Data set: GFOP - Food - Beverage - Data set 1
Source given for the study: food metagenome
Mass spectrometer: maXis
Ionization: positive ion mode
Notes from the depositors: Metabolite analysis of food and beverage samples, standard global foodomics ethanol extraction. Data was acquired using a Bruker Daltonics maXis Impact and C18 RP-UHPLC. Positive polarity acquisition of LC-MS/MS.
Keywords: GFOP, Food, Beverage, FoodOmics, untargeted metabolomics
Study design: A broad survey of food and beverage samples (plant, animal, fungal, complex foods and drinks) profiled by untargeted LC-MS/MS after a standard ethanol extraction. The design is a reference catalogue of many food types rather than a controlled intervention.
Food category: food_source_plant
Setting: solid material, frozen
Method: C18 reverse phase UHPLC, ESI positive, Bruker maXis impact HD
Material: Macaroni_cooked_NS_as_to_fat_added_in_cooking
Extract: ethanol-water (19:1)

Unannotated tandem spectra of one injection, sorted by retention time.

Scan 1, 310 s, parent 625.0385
LARGE, > 40 %: 622.029. MEDIUM, 10–40 %: 540.007 623.032. SMALL, ≤ 10 %: 477.989 558.016.

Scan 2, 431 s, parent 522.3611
LARGE, > 40 %: 184.073. MEDIUM, 10–40 %: 104.107 185.077 522.360. SMALL, ≤ 10 %: 125.001 258.104 339.288 504.350.

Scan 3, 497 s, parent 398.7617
LARGE, > 40 %: 319.196 337.204. MEDIUM, 10–40 %: 125.000 163.015 295.195 313.206 320.197 338.208. SMALL, ≤ 10 %: 86.097 115.962 166.064 181.025 184.074 192.960 311.293 331.207 355.217.

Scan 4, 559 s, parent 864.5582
LARGE, > 40 %: 603.535. MEDIUM, 10–40 %: 265.252 283.019 604.538 806.568. SMALL, ≤ 10 %: 284.022 339.288 578.521 605.544 623.503 747.493 807.577.

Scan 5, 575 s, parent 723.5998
LARGE, > 40 %: 723.601. MEDIUM, 10–40 %: 184.072. SMALL, ≤ 10 %: 185.077 578.515 579.527 599.508 600.519 601.520 623.504 624.500 720.488 721.482.

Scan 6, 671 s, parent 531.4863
LARGE, > 40 %: 531.486. MEDIUM, 10–40 %: 531.390.

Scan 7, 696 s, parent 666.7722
LARGE, > 40 %: 666.773 667.106. SMALL, ≤ 10 %: 667.251.

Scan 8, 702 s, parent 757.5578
LARGE, > 40 %: 689.569 690.576. MEDIUM, 10–40 %: 691.575. SMALL, ≤ 10 %: 461.351 467.410 489.391.

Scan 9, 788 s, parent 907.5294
LARGE, > 40 %: 286.990 907.529. MEDIUM, 10–40 %: 226.951. SMALL, ≤ 10 %: 287.992 305.001 362.926 430.914 498.901.

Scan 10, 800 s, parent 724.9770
LARGE, > 40 %: 701.961 703.959. MEDIUM, 10–40 %: 681.957 702.965 711.958. SMALL, ≤ 10 %: 582.018 602.021 637.947 663.950 704.956 712.963 713.955 724.979.

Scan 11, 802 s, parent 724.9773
LARGE, > 40 %: 701.961. MEDIUM, 10–40 %: 702.962 703.958 711.953 713.953. SMALL, ≤ 10 %: 582.016 602.024 681.951 683.951 704.960 712.945 724.972.
